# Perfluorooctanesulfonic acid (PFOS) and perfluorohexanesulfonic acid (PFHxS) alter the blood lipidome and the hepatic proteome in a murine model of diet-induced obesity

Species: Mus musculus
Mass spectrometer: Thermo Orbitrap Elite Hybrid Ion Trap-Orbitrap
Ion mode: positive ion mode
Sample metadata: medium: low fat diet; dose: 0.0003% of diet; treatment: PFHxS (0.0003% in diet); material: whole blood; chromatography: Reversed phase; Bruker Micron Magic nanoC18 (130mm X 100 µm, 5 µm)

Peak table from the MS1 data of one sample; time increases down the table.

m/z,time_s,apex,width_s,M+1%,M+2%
753.612,2590,5.6e3,43,56,16
746.604,2590,5.3e3,43,50,-
478.000,2590,5.3e3,53,-,-
1074.305,2590,5.1e3,48,-,-
734.568,2590,5.0e3,45,59,-
369.122,2590,4.8e3,49,26,-
781.186,2590,4.7e3,49,67,-
580.105,2590,4.4e3,45,53,-
762.197,2590,3.9e3,51,-,-
784.584,2590,3.9e3,43,43,-
653.123,2590,3.4e3,47,-,-
619.096,2590,3.2e3,45,40,-
443.105,2590,2.9e3,43,-,-
364.260,2590,2.9e3,47,-,-
718.573,2590,2.9e3,43,51,-
603.156,2590,2.5e3,47,36,-
667.175,2590,2.5e3,36,41,-
593.596,2590,2.4e3,37,-,-
720.589,2590,2.3e3,37,52,-
746.568,2590,2.3e3,43,46,-
732.552,2590,2.3e3,45,44,-
652.144,2590,2.1e3,47,-,-
603.533,2590,1.8e3,47,-,-
802.180,2590,1.7e3,47,-,-
772.584,2590,1.7e3,45,-,-
433.065,2590,1.5e3,67,-,-
354.759,2590,1.5e3,15,-,-
355.504,2590,1.5e3,44,-,-
354.683,2590,1.4e3,34,-,-
766.422,2590,1.4e3,16,-,-
430.389,2590,1.4e3,43,-,-
502.141,2590,1.4e3,11,-,-
385.117,2590,1.4e3,28,-,-
626.037,2590,1.4e3,51,-,-
443.068,2590,1.3e3,63,-,-
550.627,2590,1.3e3,25,-,-
806.568,2590,1.3e3,45,-,-
910.236,2590,1.3e3,52,-,-
730.573,2590,1.3e3,48,-,-
471.114,2590,1.3e3,18,-,-
